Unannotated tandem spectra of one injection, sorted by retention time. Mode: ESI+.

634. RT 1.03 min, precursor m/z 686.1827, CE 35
89.0596 | 999
111.9453 | 300
119.0980 | 295
133.0859 | 794
177.1117 | 400
348.8469 | 306
364.8799 | 282
421.4120 | 265
498.7598 | 270
576.4575 | 324

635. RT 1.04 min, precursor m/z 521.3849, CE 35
75.0271 | 509
89.0596 | 769
103.0300 | 468
105.0699 | 522
133.0860 | 999
157.1371 | 477
255.3118 | 515
388.7865 | 562
389.3208 | 520

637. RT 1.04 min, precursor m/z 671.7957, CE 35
89.0597 | 999
133.0862 | 947
176.1922 | 457
241.2159 | 653
241.8162 | 455
407.9334 | 446

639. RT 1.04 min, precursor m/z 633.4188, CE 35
93.9836 | 620
111.8553 | 543
146.1568 | 610
257.7283 | 550
258.8990 | 528
292.2718 | 487
311.2608 | 550
415.7704 | 568
507.8190 | 567
633.4147 | 999

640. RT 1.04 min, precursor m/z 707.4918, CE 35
89.0603 | 817
103.9695 | 193
112.0740 | 200
129.8889 | 194
133.0869 | 400
174.8004 | 208
227.2018 | 430
233.1918 | 213
327.0804 | 388
383.1449 | 395
439.2074 | 614
466.3730 | 209
495.2712 | 999
514.5085 | 224
551.3311 | 321
607.3969 | 609
663.4603 | 930

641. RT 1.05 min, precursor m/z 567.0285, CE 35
133.0860 | 771
164.9202 | 707
170.1224 | 486
191.0046 | 466
267.7394 | 495
294.8785 | 999
335.0182 | 572
474.7678 | 540

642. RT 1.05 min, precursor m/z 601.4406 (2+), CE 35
111.7666 | 52
122.7640 | 42
131.8083 | 49
133.0858 | 239
134.0892 | 93
149.9864 | 52
173.4594 | 999
177.1122 | 88
210.7835 | 58
218.0029 | 57
226.9449 | 54
301.4018 | 62
304.0361 | 68
530.2281 | 74
538.6436 | 85
1122.0194 | 71

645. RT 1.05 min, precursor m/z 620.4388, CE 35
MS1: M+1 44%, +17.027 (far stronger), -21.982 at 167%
89.0596 | 282
107.8628 | 101
133.0859 | 256
165.0918 | 117
177.1126 | 153
209.1174 | 95
233.1905 | 142
277.2164 | 275
491.2872 | 144
503.4154 | 107
603.4110 | 363
620.4421 | 999

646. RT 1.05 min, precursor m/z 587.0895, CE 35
89.0597 | 932
133.0859 | 999
199.2200 | 377
323.3156 | 389
415.2538 | 414
472.7379 | 361
523.7955 | 351
535.8974 | 400

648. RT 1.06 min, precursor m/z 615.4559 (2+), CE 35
126.4410 | 77
127.0288 | 85
129.4782 | 80
133.0858 | 238
138.8983 | 81
167.6146 | 86
173.4583 | 999
238.0260 | 106
243.1859 | 86
247.3978 | 97
440.6312 | 102
534.6885 | 143
594.1888 | 114
617.4611 | 136

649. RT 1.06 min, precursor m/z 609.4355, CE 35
89.0598 | 999
141.8401 | 721
141.9026 | 793
230.9818 | 895
257.7515 | 918
309.1284 | 778

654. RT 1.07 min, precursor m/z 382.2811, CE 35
111.8973 | 251
115.0751 | 650
148.9155 | 271
164.9205 | 999

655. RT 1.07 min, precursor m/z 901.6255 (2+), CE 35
147.3375 | 262
147.3473 | 384
147.3572 | 655
147.3674 | 259
147.3773 | 309
150.5514 | 204
155.7555 | 189
162.7794 | 199
173.4551 | 478
173.4645 | 999
176.6672 | 214
200.9491 | 182
603.5354 | 281
628.4492 | 239
925.7062 | 231
1643.0701 | 238
1654.6277 | 298

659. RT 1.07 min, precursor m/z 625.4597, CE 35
89.0596 | 999
283.1737 | 546
349.2054 | 711

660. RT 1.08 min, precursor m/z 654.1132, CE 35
90.0293 | 840
94.9739 | 816
98.9884 | 993
124.8601 | 999
191.1931 | 896
212.1800 | 949
244.8009 | 901
255.1186 | 899
270.8116 | 854
386.1115 | 907
506.3496 | 921

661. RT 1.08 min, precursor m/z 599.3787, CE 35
89.0596 | 999
103.0390 | 326
133.0858 | 811
137.0154 | 338
177.1124 | 323
254.8192 | 296
305.8597 | 364
346.1885 | 320
404.2216 | 332
544.8544 | 464
553.9035 | 336

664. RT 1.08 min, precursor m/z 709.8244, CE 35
89.0603 | 999
89.0721 | 384
133.0870 | 375
171.8446 | 314
180.7921 | 346
188.0211 | 372
262.1833 | 317
477.7852 | 384
496.2719 | 523
664.4632 | 616

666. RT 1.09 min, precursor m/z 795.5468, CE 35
100.9813 | 58
150.9110 | 76
168.8247 | 88
171.2020 | 86
269.8552 | 105
428.4176 | 99
795.5453 | 999

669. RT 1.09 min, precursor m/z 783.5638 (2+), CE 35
142.5536 | 49
161.2234 | 59
164.6129 | 63
173.4587 | 999
188.0578 | 66
190.2445 | 61
209.6494 | 65
246.0120 | 65
331.9671 | 72
507.8366 | 85
537.6107 | 81
559.6797 | 79
626.4175 | 85
668.0414 | 82
806.8898 | 71
877.0619 | 81
935.7515 | 74
1066.9376 | 87
1482.7656 | 97

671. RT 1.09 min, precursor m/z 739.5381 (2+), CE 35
126.1688 | 79
127.9457 | 76
134.0324 | 102
134.2288 | 105
138.0785 | 95
141.8708 | 84
146.2522 | 101
150.8324 | 97
153.2104 | 95
160.8342 | 94
173.4544 | 188
173.4635 | 999
178.8493 | 123
255.9635 | 119
308.0412 | 125
333.3815 | 120
368.3823 | 127
478.4439 | 140
543.7867 | 129
1154.9700 | 131

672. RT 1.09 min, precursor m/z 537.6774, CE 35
89.0596 | 999
108.9201 | 740
238.2915 | 660
431.4800 | 650

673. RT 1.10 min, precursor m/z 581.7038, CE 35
89.0597 | 999
98.0962 | 367
133.0862 | 402
149.8329 | 348
177.1122 | 405
315.7193 | 396
420.8931 | 361

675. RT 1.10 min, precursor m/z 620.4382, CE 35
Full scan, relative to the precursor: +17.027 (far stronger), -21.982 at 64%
89.0597 | 505
121.0650 | 215
133.0860 | 353
177.1124 | 199
187.9547 | 187
233.1900 | 259
277.2161 | 275
403.0475 | 193
413.7513 | 160
535.1587 | 192
560.0592 | 159
603.4130 | 576
620.4424 | 999

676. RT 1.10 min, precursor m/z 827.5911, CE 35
135.1036 | 582
145.9364 | 758
148.1613 | 642
158.9134 | 632
169.8096 | 716
189.8965 | 799
229.2455 | 766
242.1756 | 741
429.3184 | 792
688.9210 | 944
778.7238 | 999

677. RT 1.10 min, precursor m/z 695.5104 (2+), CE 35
129.3526 | 52
133.0862 | 86
137.0690 | 60
139.1184 | 57
149.5810 | 52
173.4604 | 999
177.1121 | 70
189.5264 | 59
212.6170 | 65
275.0667 | 72
514.0453 | 82
685.8269 | 84
883.1603 | 88
1345.9573 | 94

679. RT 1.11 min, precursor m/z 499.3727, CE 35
71.0854 | 494
77.0275 | 516
89.0598 | 999
133.0860 | 831
147.1310 | 548
164.9205 | 811
179.0029 | 562
214.0793 | 507
252.2158 | 585
294.8784 | 693
362.8688 | 742
451.1791 | 609
455.8024 | 522

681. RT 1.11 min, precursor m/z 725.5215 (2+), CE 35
133.0858 | 559
141.5440 | 87
153.0199 | 111
159.4410 | 105
161.4255 | 130
173.4583 | 999
173.4673 | 216
193.8622 | 114
210.9540 | 112
258.8314 | 152
282.4438 | 116
455.6109 | 140
544.4943 | 147

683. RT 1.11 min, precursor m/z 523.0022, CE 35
89.0597 | 999
118.0100 | 481
135.1270 | 571
179.8278 | 568
239.0858 | 484
276.2873 | 549

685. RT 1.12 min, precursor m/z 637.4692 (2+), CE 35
133.0857 | 226
134.8796 | 129
147.3361 | 183
147.3444 | 193
147.3540 | 509
147.3642 | 468
147.3735 | 296
147.3924 | 204
147.4908 | 143
151.9499 | 149
157.4767 | 140
173.4580 | 999
175.1397 | 155
185.7572 | 130
208.5081 | 159
220.9913 | 148
276.8042 | 170
460.9118 | 159
511.6569 | 166
1017.6939 | 177

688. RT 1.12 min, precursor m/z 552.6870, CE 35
89.0596 | 999
133.0861 | 592
135.9154 | 439
281.8463 | 357
323.7179 | 393
535.4587 | 514

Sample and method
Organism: Homo sapiens
Acquired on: Obitrap ID-X Tribrid
Time: 2-10 days (fresh, pre-placement)
Clinical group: deceased body donor
Material: tibial bone
Method: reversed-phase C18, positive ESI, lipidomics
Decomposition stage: Fresh
Dataset: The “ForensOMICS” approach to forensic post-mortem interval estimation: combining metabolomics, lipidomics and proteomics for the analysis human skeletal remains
